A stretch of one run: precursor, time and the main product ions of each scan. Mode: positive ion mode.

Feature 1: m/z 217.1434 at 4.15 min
msms = {155.0685: 9, 145.0903: 17, 144.0871: 100, 143.0790: 16, 117.0747: 10, 115.0596: 7}

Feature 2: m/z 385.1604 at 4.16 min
msms = {385.1607: 100, 300.1228: 13, 299.1216: 51, 281.1101: 53, 229.1063: 13, 213.0829: 81, 211.1519: 11, 195.0696: 43, 173.1365: 12, 109.0320: 10}

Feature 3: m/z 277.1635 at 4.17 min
msms = {184.0194: 11, 158.0688: 21, 148.0826: 83, 136.0815: 46, 131.0696: 18, 130.0712: 100, 120.0845: 12, 118.0694: 31, 105.0378: 14, 102.0937: 11}

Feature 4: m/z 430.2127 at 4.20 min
msms = {335.1615: 25, 316.1725: 26, 229.1600: 100, 227.1596: 30, 202.0677: 23, 183.1590: 20, 175.0662: 35, 174.0647: 97, 126.0588: 32, 120.0846: 22}

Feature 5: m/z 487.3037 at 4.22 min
msms = {375.2221: 11, 374.2180: 34, 273.1676: 44, 257.1338: 16, 245.1717: 48, 229.1405: 42, 216.1474: 16, 215.1448: 100, 188.1488: 83, 132.0854: 43}

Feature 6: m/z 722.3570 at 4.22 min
msms = {460.2180: 23, 363.1635: 33, 360.2021: 53, 263.1444: 32, 246.1375: 17, 245.1362: 97, 218.1403: 15, 217.1395: 83, 136.0804: 100, 120.0829: 17}

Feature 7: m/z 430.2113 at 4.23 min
msms = {313.1675: 23, 271.1308: 27, 245.1361: 21, 235.1235: 27, 229.1601: 100, 227.1086: 23, 183.1515: 37, 174.0611: 49, 139.0535: 22, 126.0588: 31}

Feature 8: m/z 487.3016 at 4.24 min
msms = {374.2163: 40, 273.1658: 54, 257.1322: 15, 246.1720: 23, 245.1712: 66, 229.1396: 46, 216.1464: 15, 215.1441: 80, 188.1496: 100, 132.0842: 44}

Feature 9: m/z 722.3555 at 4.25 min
msms = {523.2687: 22, 363.1627: 36, 360.2008: 44, 263.1438: 24, 261.1302: 17, 246.1403: 32, 245.1337: 77, 218.1400: 18, 217.1388: 100, 136.0803: 62}

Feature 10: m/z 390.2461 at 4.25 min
msms = {277.1615: 49, 245.1718: 23, 231.1552: 22, 229.1040: 12, 189.1507: 15, 188.1487: 100, 184.0818: 26, 132.0840: 53, 130.0691: 18, 120.0833: 28}

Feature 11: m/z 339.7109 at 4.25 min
msms = {325.2089: 29, 280.1871: 10, 223.0924: 18, 213.1273: 13, 212.1238: 100, 195.0981: 17, 185.1115: 26, 183.0973: 16, 120.0864: 18, 116.0764: 17}

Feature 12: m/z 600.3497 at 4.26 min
msms = {361.2030: 18, 360.1994: 100, 264.1496: 13, 263.1458: 87, 241.1588: 9, 213.1290: 7, 195.1170: 7, 184.0799: 8, 183.1587: 9, 136.0781: 8}

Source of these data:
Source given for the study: environmental samples
Mass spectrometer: maXis
Preparation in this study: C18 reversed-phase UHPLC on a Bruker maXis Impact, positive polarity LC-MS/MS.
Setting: cave
Material: bacterial isolate
Data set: Cave Bacteria Metabolic Profiling
Accession: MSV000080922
